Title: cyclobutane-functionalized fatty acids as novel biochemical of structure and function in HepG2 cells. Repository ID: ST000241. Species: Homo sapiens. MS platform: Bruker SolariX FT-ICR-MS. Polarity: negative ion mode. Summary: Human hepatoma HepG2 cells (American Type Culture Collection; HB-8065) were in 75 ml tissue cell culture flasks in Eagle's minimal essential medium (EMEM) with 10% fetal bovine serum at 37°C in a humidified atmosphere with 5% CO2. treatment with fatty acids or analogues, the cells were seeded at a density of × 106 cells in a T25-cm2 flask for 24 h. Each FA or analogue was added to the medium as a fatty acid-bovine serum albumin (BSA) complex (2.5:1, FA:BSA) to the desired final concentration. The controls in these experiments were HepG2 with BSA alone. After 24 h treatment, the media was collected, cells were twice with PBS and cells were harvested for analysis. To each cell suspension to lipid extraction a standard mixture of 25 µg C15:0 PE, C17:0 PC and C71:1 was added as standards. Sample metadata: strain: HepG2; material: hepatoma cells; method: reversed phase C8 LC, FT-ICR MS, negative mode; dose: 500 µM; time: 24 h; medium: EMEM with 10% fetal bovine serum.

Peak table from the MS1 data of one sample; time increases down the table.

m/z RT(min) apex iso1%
856.573 43.53 1.2e5 -
896.535 43.58 1.1e5 -
859.600 43.59 1.2e5 -
845.543 43.67 8.6e4 -
804.542 43.71 1.3e5 -
874.553 43.71 1.1e5 -
1398.882 43.71 1.1e5 -
819.528 43.74 9.4e4 -
276.203 43.76 5.1e4 -
459.196 43.82 8.8e4 -
844.509 43.95 1.4e5 -
751.514 43.97 7.9e4 -
276.203 43.98 6.0e4 -
805.558 44.01 1.1e5 -
1428.917 44.03 1.0e5 -
459.196 44.03 7.7e4 -
671.078 44.10 9.7e4 -
808.576 44.12 1.3e5 -
896.536 44.12 1.1e5 -
1371.868 44.15 8.6e4 -
804.557 44.19 1.5e5 -
1402.902 44.26 8.3e4 -
981.097 44.29 1.2e5 -
749.563 44.31 1.3e5 -
845.542 44.32 9.4e4 -
859.603 44.34 9.3e4 -
819.528 44.34 8.9e4 -
650.202 44.43 9.6e4 -
750.510 44.49 1.1e5 -
870.522 44.49 1.1e5 -
856.573 44.52 8.8e4 -
459.196 44.58 1.1e5 -
859.601 44.59 9.6e4 -
831.637 44.59 7.9e4 -
828.532 44.62 1.1e5 -
1421.880 44.64 1.3e5 -
749.563 44.65 1.3e5 -
1428.918 44.67 1.3e5 -
1402.908 44.70 1.2e5 -
819.528 44.74 9.0e4 -
870.523 44.77 1.3e5 -
859.602 44.77 9.7e4 -
1447.890 44.82 1.1e5 -
831.637 44.82 1.1e5 -
845.543 44.89 1.1e5 -
750.510 44.91 1.4e5 -
874.553 44.95 1.1e5 -
276.203 44.97 5.9e4 -
805.558 45.01 7.2e4 -
858.654 45.07 9.6e4 -
1447.892 45.09 9.0e4 -
804.540 45.10 9.9e4 -
223.036 45.10 5.8e4 -
1402.905 45.13 8.9e4 -
844.509 45.18 1.0e5 -
749.562 45.21 1.3e5 -
830.573 45.27 8.5e4 -
750.510 45.28 1.2e5 -
1421.876 45.30 1.1e5 -
651.351 45.33 8.5e4 -
804.542 45.36 1.1e5 -
1453.931 45.37 1.2e5 -
859.602 45.39 1.0e5 -
276.203 45.42 7.0e4 -
808.576 45.43 1.3e5 -
749.563 45.48 1.3e5 -
1447.894 45.48 1.2e5 -
858.655 45.48 1.1e5 -
981.098 45.51 1.1e5 -
766.520 45.52 1.0e5 -
1402.908 45.55 1.2e5 -
805.558 45.57 9.6e4 -
896.536 45.60 1.3e5 -
1421.875 45.63 1.1e5 -
750.511 45.64 1.1e5 -
858.655 45.64 9.0e4 -
874.553 45.67 1.4e5 -
831.638 45.71 8.3e4 -
1428.917 45.73 1.1e5 -
870.522 45.80 1.3e5 -
1402.908 45.83 1.2e5 -
858.653 45.86 1.4e5 -
804.542 45.86 1.1e5 -
856.573 45.89 9.2e4 -
870.523 45.94 1.2e5 -
1422.885 45.94 1.0e5 -
669.057 45.94 7.1e4 -
981.098 46.01 1.1e5 -
1453.929 46.01 8.9e4 -
845.542 46.04 1.1e5 -
778.530 46.04 1.1e5 -
1422.889 46.10 9.5e4 -
819.527 46.12 9.0e4 -
1402.904 46.18 1.2e5 -
858.654 46.18 1.0e5 -
1452.925 46.19 1.4e5 -
831.637 46.24 1.0e5 -
808.576 46.31 1.3e5 -
749.563 46.31 1.2e5 -
750.511 46.31 9.1e4 -
